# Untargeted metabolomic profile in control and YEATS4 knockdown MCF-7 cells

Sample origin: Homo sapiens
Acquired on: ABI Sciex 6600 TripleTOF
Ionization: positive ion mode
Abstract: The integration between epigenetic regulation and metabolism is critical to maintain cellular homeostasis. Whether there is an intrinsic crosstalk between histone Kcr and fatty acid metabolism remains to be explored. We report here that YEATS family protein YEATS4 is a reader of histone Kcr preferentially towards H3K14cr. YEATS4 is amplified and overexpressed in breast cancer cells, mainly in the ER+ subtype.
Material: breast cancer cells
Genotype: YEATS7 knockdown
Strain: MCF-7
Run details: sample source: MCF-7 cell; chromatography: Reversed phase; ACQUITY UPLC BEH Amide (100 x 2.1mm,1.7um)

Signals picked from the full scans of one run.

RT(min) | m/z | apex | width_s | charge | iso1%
5.89 | 745.455 | 9.8e5 | 3 | 1 | 33
5.89 | 767.437 | 4.7e4 | 3 | 1 | 35
5.90 | 241.164 | 1.4e5 | 3 | 1 | 12
5.92 | 146.123 | 1.6e6 | 3 | - | -
5.92 | 87.047 | 1.7e4 | 4 | - | -
5.98 | 385.144 | 1.8e4 | 4 | 1 | 16
6.01 | 156.083 | 4.1e5 | 4 | 1 | 5
6.01 | 110.075 | 2.9e5 | 4 | 1 | 4
6.01 | 178.064 | 2.6e4 | 4 | 1 | 7
6.02 | 467.154 | 1.4e4 | 3 | 1 | 21
6.03 | 349.132 | 5.3e4 | 3 | 1 | 13
6.03 | 118.089 | 1.5e4 | 4 | 1 | 6
6.04 | 160.139 | 4.8e5 | 3 | 1 | 7
6.04 | 448.161 | 3.0e4 | 3 | - | -
6.04 | 297.081 | 1.4e4 | 8 | - | -
6.05 | 705.275 | 2.2e4 | 3 | 1 | 29
6.07 | 258.121 | 1.4e7 | 4 | 1 | 7
6.07 | 515.235 | 8.0e5 | 3 | 1 | 16
6.07 | 794.332 | 5.3e5 | 4 | 1 | 26
6.07 | 104.110 | 2.1e5 | 4 | 1 | 7
6.07 | 1051.446 | 1.0e5 | 3 | 1 | 37
6.07 | 772.349 | 6.3e4 | 3 | 1 | 28
6.07 | 810.307 | 4.3e4 | 4 | 1 | 38
6.07 | 665.773 | 3.0e4 | 4 | 2 | 60
6.07 | 523.220 | 2.1e4 | 4 | 1 | 18
6.07 | 534.209 | 1.4e4 | 3 | - | -
6.08 | 537.216 | 6.7e5 | 5 | 1 | 16
6.08 | 280.103 | 4.8e5 | 7 | 1 | 11
6.08 | 553.190 | 8.7e4 | 4 | 1 | 21
6.08 | 257.335 | 2.3e4 | 5 | - | -
6.08 | 221.027 | 2.0e4 | 6 | 1 | 8
6.08 | 262.114 | 1.5e4 | 4 | 2 | 37
6.09 | 284.118 | 4.9e4 | 5 | 1 | 9
6.10 | 362.097 | 7.3e4 | 6 | 1 | 15
6.10 | 361.101 | 2.1e4 | 6 | - | -
6.10 | 734.305 | 1.7e4 | 3 | 1 | 26
6.12 | 296.077 | 1.5e5 | 8 | - | -
6.12 | 70.067 | 1.6e4 | 5 | - | -
6.13 | 159.082 | 1.6e5 | 6 | - | -
6.13 | 113.074 | 3.3e4 | 3 | - | -
6.13 | 226.091 | 2.4e4 | 4 | 1 | 14
6.13 | 477.186 | 2.2e4 | 3 | - | -
6.14 | 176.109 | 8.0e4 | 4 | 1 | 7
6.14 | 198.091 | 5.9e4 | 3 | 1 | 9
6.16 | 147.081 | 1.0e5 | 13 | 1 | 8
6.18 | 238.054 | 1.2e5 | 5 | 1 | 6
6.18 | 134.049 | 3.2e4 | 3 | - | -
6.18 | 158.050 | 1.9e4 | 3 | - | -
6.19 | 216.072 | 3.8e5 | 3 | 1 | 5
6.19 | 431.138 | 1.0e5 | 3 | 1 | 9
6.19 | 453.118 | 2.6e4 | 3 | - | -
6.19 | 195.009 | 2.1e4 | 3 | - | -
6.19 | 375.213 | 1.9e4 | 3 | - | -
6.19 | 254.028 | 1.6e4 | 4 | - | -
6.20 | 170.098 | 2.7e4 | 37 | - | -
6.21 | 156.082 | 3.7e5 | 7 | 1 | 6
6.21 | 110.075 | 2.6e5 | 7 | 1 | 5
6.22 | 148.066 | 9.6e5 | 3 | 1 | 4
6.22 | 130.055 | 8.2e5 | 5 | 1 | 4
6.22 | 84.047 | 4.4e5 | 4 | 1 | 3
6.22 | 102.058 | 1.0e5 | 4 | 1 | 4
6.22 | 786.197 | 1.5e4 | 3 | 1 | 31
6.26 | 290.146 | 2.8e4 | 3 | - | -
6.26 | 198.092 | 2.4e4 | 4 | 1 | 8
6.26 | 721.393 | 1.4e4 | 4 | 1 | 37
6.27 | 365.122 | 3.4e4 | 4 | - | -
6.29 | 330.086 | 2.1e5 | 7 | 1 | 11
6.29 | 346.060 | 5.1e4 | 7 | 1 | 13
6.29 | 615.198 | 2.0e4 | 5 | 1 | 30
6.30 | 308.104 | 4.3e6 | 5 | 1 | 9
6.30 | 179.055 | 2.5e5 | 4 | 1 | 6
6.30 | 233.068 | 5.7e4 | 4 | 1 | 12
6.30 | 162.027 | 3.0e4 | 3 | - | -
6.30 | 666.159 | 2.4e4 | 3 | 1 | 26
6.30 | 306.087 | 1.6e4 | 7 | - | -
6.31 | 134.049 | 4.1e4 | 4 | 1 | 4
6.31 | 116.038 | 1.8e4 | 3 | 1 | 9
6.31 | 417.225 | 1.4e4 | 3 | - | -
6.34 | 365.119 | 5.7e4 | 3 | 1 | 15
6.34 | 381.094 | 1.5e4 | 3 | 1 | 12
6.38 | 384.130 | 2.7e4 | 3 | - | -
6.38 | 302.145 | 1.4e4 | 4 | 1 | 15
6.39 | 242.088 | 3.4e4 | 3 | 1 | 9
6.39 | 474.193 | 1.5e4 | 2 | - | -
6.40 | 361.198 | 2.3e5 | 3 | 1 | 13
6.40 | 417.287 | 1.8e4 | 3 | 1 | 30
6.44 | 401.230 | 4.6e4 | 3 | 1 | 21
6.45 | 415.160 | 1.5e4 | 4 | 1 | 20
6.50 | 377.229 | 2.1e4 | 3 | 1 | 14
6.53 | 245.124 | 4.3e5 | 4 | 1 | 9
6.53 | 429.173 | 3.6e4 | 4 | 1 | 19
6.54 | 389.192 | 1.5e4 | 3 | 1 | 19
6.55 | 391.209 | 2.4e4 | 4 | 1 | 17
6.58 | 306.088 | 2.3e4 | 15 | - | -
6.59 | 331.124 | 1.7e4 | 4 | - | -
6.59 | 351.111 | 1.6e4 | 4 | - | -
6.59 | 458.254 | 1.4e4 | 4 | 1 | 22
6.60 | 447.239 | 2.8e4 | 3 | 1 | 19
6.63 | 231.107 | 6.5e4 | 3 | 1 | 9
6.63 | 227.122 | 3.1e4 | 4 | 1 | 9
6.63 | 333.190 | 2.0e4 | 4 | 1 | 14
6.64 | 213.131 | 2.1e4 | 6 | 1 | 10
6.71 | 229.128 | 3.2e5 | 4 | 1 | 9
6.71 | 231.106 | 4.0e4 | 4 | 1 | 10
6.71 | 177.038 | 1.6e4 | 14 | - | -
6.71 | 1031.499 | 1.5e4 | 3 | 1 | 48
6.72 | 293.111 | 3.0e5 | 2 | 1 | 8
6.72 | 473.140 | 6.3e4 | 3 | 1 | 15
6.74 | 426.064 | 6.8e4 | 3 | - | -
6.75 | 348.086 | 2.2e6 | 8 | 1 | 8
6.75 | 565.162 | 9.0e4 | 3 | 1 | 22
6.75 | 370.067 | 1.6e4 | 3 | - | -
6.75 | 430.247 | 1.5e4 | 6 | - | -
6.76 | 136.066 | 6.8e4 | 13 | 1 | 7
6.76 | 276.129 | 2.1e4 | 3 | 1 | 18
6.77 | 363.200 | 1.5e4 | 3 | 1 | 22
6.78 | 608.116 | 9.0e5 | 4 | 1 | 16
6.78 | 138.060 | 3.4e5 | 3 | 1 | 6
6.78 | 405.026 | 1.4e5 | 3 | 1 | 9
6.78 | 168.071 | 1.1e5 | 3 | 1 | 7
6.78 | 1012.138 | 6.9e4 | 3 | 1 | 25
6.78 | 422.054 | 6.4e4 | 3 | 1 | 11
6.78 | 955.192 | 4.1e4 | 4 | 1 | 32
6.78 | 809.047 | 3.7e4 | 3 | 1 | 21
6.78 | 126.058 | 3.5e4 | 4 | - | -
6.78 | 625.142 | 3.4e4 | 4 | 1 | 19
6.78 | 96.047 | 2.6e4 | 4 | - | -
6.79 | 204.095 | 4.3e5 | 4 | 1 | 7
6.79 | 186.083 | 2.7e5 | 4 | 1 | 8
6.79 | 630.096 | 4.6e4 | 5 | 1 | 22
6.79 | 955.198 | 3.6e4 | 6 | 1 | 37
6.80 | 144.070 | 1.2e5 | 4 | 1 | 5
6.80 | 407.182 | 8.8e4 | 4 | 1 | 16
6.83 | 98.987 | 3.7e4 | 7 | - | -
6.83 | 173.026 | 2.4e4 | 7 | - | -
6.84 | 332.576 | 2.9e5 | 5 | 2 | 24
6.84 | 232.091 | 1.5e4 | 4 | - | -
6.86 | 664.146 | 2.3e6 | 4 | 1 | 19
6.86 | 123.059 | 1.8e5 | 6 | - | -
6.86 | 542.091 | 1.1e5 | 5 | 1 | 19
6.86 | 524.078 | 6.6e4 | 5 | 1 | 18
6.87 | 686.126 | 3.3e4 | 5 | 1 | 27
6.87 | 310.188 | 2.5e4 | 6 | 1 | 18
6.87 | 234.095 | 1.6e4 | 5 | 1 | 19
6.87 | 333.576 | 1.6e4 | 6 | 2 | 20
6.87 | 336.153 | 1.4e4 | 5 | 1 | 22
6.88 | 335.086 | 4.0e4 | 3 | - | -
6.88 | 428.053 | 4.0e4 | 4 | 1 | 15
6.91 | 405.215 | 3.2e4 | 3 | 1 | 17
6.95 | 325.057 | 1.4e5 | 5 | 1 | 9
6.95 | 212.051 | 7.5e4 | 3 | - | -
6.95 | 213.023 | 1.8e4 | 7 | 1 | 6
6.97 | 489.135 | 3.5e5 | 3 | 1 | 13
6.97 | 615.180 | 2.3e4 | 3 | 1 | 22
6.97 | 112.053 | 1.6e4 | 3 | - | -
6.98 | 305.110 | 1.4e5 | 3 | - | -
6.98 | 148.066 | 1.3e5 | 3 | - | -
6.98 | 550.151 | 7.3e4 | 7 | 1 | 20
6.98 | 568.162 | 6.4e4 | 7 | 1 | 26
6.98 | 327.093 | 5.9e4 | 3 | 1 | 13
6.98 | 551.151 | 1.5e4 | 8 | 1 | 52
6.99 | 405.026 | 1.0e5 | 3 | 1 | 10
6.99 | 247.104 | 8.4e4 | 4 | 1 | 12
6.99 | 584.113 | 3.8e4 | 3 | 1 | 17
6.99 | 422.053 | 3.2e4 | 3 | 1 | 11
7.01 | 487.281 | 2.7e4 | 8 | 1 | 19
7.02 | 490.246 | 2.5e4 | 3 | 1 | 23
7.04 | 315.092 | 1.2e5 | 3 | 1 | 10
7.04 | 322.083 | 4.7e4 | 4 | 1 | 12
7.04 | 293.109 | 3.5e4 | 3 | 1 | 10
7.04 | 447.086 | 2.6e4 | 3 | 1 | 11
7.04 | 324.071 | 2.5e4 | 3 | - | -
7.07 | 277.150 | 1.5e4 | 4 | 1 | 13
7.09 | 156.083 | 8.8e4 | 12 | 1 | 6
7.09 | 110.075 | 6.5e4 | 12 | - | -
7.11 | 223.083 | 6.3e4 | 15 | 1 | 8
7.11 | 356.091 | 3.0e4 | 4 | 1 | 12
7.11 | 284.063 | 2.7e4 | 7 | 1 | 9
7.13 | 304.173 | 2.7e4 | 3 | - | -
7.15 | 444.049 | 1.9e4 | 3 | 1 | 13
7.20 | 170.063 | 2.0e4 | 16 | 1 | 6
7.20 | 283.029 | 1.7e4 | 6 | - | -
7.21 | 261.047 | 1.9e4 | 6 | - | -
7.22 | 234.096 | 6.6e4 | 4 | 1 | 11
7.23 | 277.114 | 5.4e4 | 4 | 1 | 10
7.23 | 324.072 | 3.6e4 | 7 | - | -
7.29 | 340.095 | 2.0e4 | 5 | 1 | 14
7.32 | 364.080 | 8.0e4 | 7 | 1 | 10
7.32 | 329.206 | 3.3e4 | 7 | 1 | 12
7.32 | 152.062 | 2.0e4 | 7 | 1 | 6
7.37 | 291.141 | 1.7e5 | 4 | 1 | 8
7.37 | 399.161 | 2.6e4 | 10 | 1 | 16
7.39 | 351.713 | 1.5e4 | 3 | 2 | 32
7.45 | 247.103 | 2.2e4 | 7 | - | -
7.45 | 335.077 | 1.5e4 | 9 | 1 | 13
7.48 | 612.154 | 9.3e4 | 4 | 1 | 21
7.48 | 550.151 | 2.8e4 | 4 | 1 | 22
7.48 | 594.141 | 1.5e4 | 4 | 1 | 23
7.55 | 405.026 | 1.9e5 | 3 | 1 | 9
7.55 | 598.093 | 1.2e5 | 3 | 1 | 16
7.55 | 422.053 | 6.1e4 | 3 | 1 | 16
7.55 | 581.064 | 5.9e4 | 3 | 1 | 18
7.55 | 603.048 | 3.3e4 | 3 | 1 | 19
7.56 | 263.063 | 2.1e4 | 15 | - | -
7.56 | 764.137 | 1.4e4 | 4 | - | -
7.58 | 166.068 | 1.6e4 | 21 | 1 | 11
7.60 | 322.090 | 1.3e5 | 3 | 1 | 15
7.60 | 186.084 | 3.6e4 | 25 | - | -
7.60 | 527.143 | 2.8e4 | 4 | 1 | 23
7.60 | 286.066 | 1.8e4 | 2 | - | -
7.61 | 125.003 | 6.2e4 | 24 | 1 | 5
7.61 | 304.077 | 3.2e4 | 3 | 1 | 18
7.61 | 344.072 | 2.3e4 | 3 | - | -
7.63 | 184.081 | 5.4e6 | 25 | 1 | 5
7.63 | 368.157 | 7.5e4 | 13 | - | -
7.63 | 206.062 | 3.5e4 | 15 | 1 | 13
7.64 | 86.099 | 3.1e4 | 27 | 1 | 8
7.67 | 584.155 | 2.5e4 | 3 | 1 | 26
7.67 | 369.158 | 1.4e4 | 15 | - | -
7.68 | 367.154 | 6.4e5 | 13 | - | -
7.68 | 427.123 | 3.3e4 | 14 | - | -
7.69 | 428.053 | 3.5e4 | 33 | - | -
7.71 | 424.117 | 8.7e4 | 4 | 1 | 17
7.71 | 98.987 | 1.8e4 | 25 | - | -
7.78 | 1053.826 | 1.4e4 | 7 | 1 | 20
7.78 | 1054.228 | 1.4e4 | 7 | - | -
7.79 | 1054.026 | 1.7e4 | 7 | 1 | 7
7.80 | 744.112 | 3.3e4 | 6 | 1 | 31
7.82 | 464.098 | 3.0e4 | 4 | 1 | 21
7.83 | 613.186 | 1.3e6 | 2 | 1 | 22
7.83 | 307.096 | 3.3e5 | 3 | 2 | 26
7.83 | 635.167 | 3.7e4 | 4 | 1 | 25
7.83 | 203.157 | 3.3e4 | 8 | 1 | 9
7.83 | 484.135 | 2.6e4 | 4 | 1 | 23
7.83 | 796.259 | 1.7e4 | 4 | 1 | 43
7.88 | 955.533 | 2.2e4 | 3 | - | -
7.89 | 955.409 | 1.8e4 | 3 | 2 | 112
7.89 | 955.661 | 1.7e4 | 4 | - | -
7.90 | 234.095 | 4.6e4 | 4 | 1 | 17
7.90 | 123.058 | 2.2e4 | 6 | - | -
7.90 | 394.102 | 1.7e4 | 6 | 1 | 12
7.91 | 611.337 | 2.2e4 | 3 | 2 | 81
7.91 | 1152.453 | 2.1e4 | 3 | 1 | 58
7.91 | 611.588 | 2.1e4 | 3 | - | -
7.95 | 888.823 | 5.2e4 | 3 | 3 | 135
7.95 | 667.121 | 1.6e4 | 3 | - | -
7.95 | 637.843 | 1.6e4 | 3 | 2 | 44
7.96 | 508.023 | 1.6e4 | 13 | - | -
7.96 | 927.384 | 1.5e4 | 3 | - | -
7.99 | 308.102 | 3.1e4 | 22 | - | -
7.99 | 971.544 | 2.5e4 | 3 | - | -
7.99 | 863.707 | 1.7e4 | 4 | - | -
8.00 | 375.239 | 8.1e4 | 3 | 1 | 19
8.00 | 437.280 | 3.6e4 | 4 | 2 | 43
8.00 | 971.669 | 2.1e4 | 3 | - | -
8.00 | 188.123 | 2.0e4 | 3 | 2 | 22
8.00 | 971.793 | 1.8e4 | 3 | - | -
8.00 | 971.417 | 1.7e4 | 3 | 2 | 91
8.00 | 863.819 | 1.4e4 | 3 | - | -
8.03 | 948.502 | 5.7e4 | 3 | 1 | 15
8.05 | 948.252 | 4.4e4 | 4 | 2 | 87
8.06 | 247.103 | 1.5e4 | 10 | - | -
8.08 | 262.061 | 2.1e5 | 44 | 1 | 11
8.09 | 242.652 | 3.5e5 | 4 | 2 | 27
8.09 | 484.297 | 1.2e5 | 4 | 1 | 23
8.11 | 705.060 | 2.3e4 | 3 | 3 | 126
8.12 | 717.897 | 1.6e4 | 3 | 2 | 46
8.12 | 718.144 | 1.4e4 | 3 | - | -
8.15 | 480.796 | 1.8e4 | 4 | 2 | 50
8.19 | 709.964 | 5.8e4 | 4 | 1 | 2
8.19 | 710.109 | 4.9e4 | 4 | - | -
8.19 | 709.823 | 4.6e4 | 4 | 1 | 9
8.19 | 710.252 | 3.5e4 | 4 | 1 | 2
8.19 | 621.471 | 2.4e4 | 4 | - | -
8.19 | 993.549 | 2.2e4 | 4 | 1 | 16
8.19 | 710.395 | 2.2e4 | 4 | - | -
8.19 | 621.345 | 2.1e4 | 5 | - | -
8.19 | 709.681 | 2.0e4 | 4 | 1 | 36
8.19 | 827.793 | 1.8e4 | 4 | 3 | 238
8.19 | 993.346 | 1.7e4 | 4 | 1 | 38
8.19 | 621.596 | 1.6e4 | 4 | - | -
8.19 | 710.538 | 1.4e4 | 4 | - | -
8.20 | 827.958 | 3.5e4 | 4 | 3 | 110
8.20 | 993.750 | 2.1e4 | 5 | 1 | 7
8.20 | 621.220 | 1.6e4 | 5 | 2 | 73
8.25 | 130.091 | 2.9e4 | 16 | 1 | 7
8.25 | 84.083 | 1.8e4 | 11 | 1 | 6
8.26 | 147.117 | 2.3e4 | 13 | 1 | 9
8.37 | 189.167 | 3.5e4 | 10 | 1 | 12
8.44 | 399.161 | 3.1e4 | 57 | 1 | 17
8.47 | 175.126 | 1.8e5 | 79 | - | -
8.50 | 246.192 | 1.3e5 | 4 | 1 | 10
8.51 | 161.134 | 1.8e4 | 7 | 1 | 7
8.51 | 144.107 | 1.7e4 | 7 | - | -
8.56 | 357.264 | 4.0e4 | 6 | 1 | 14
8.61 | 243.167 | 4.2e4 | 4 | 2 | 24
8.68 | 369.265 | 5.4e4 | 8 | 1 | 17
8.89 | 110.075 | 8.6e4 | 75 | - | -
9.01 | 156.083 | 1.2e5 | 74 | - | -
9.98 | 338.356 | 2.4e4 | 18 | 1 | 23
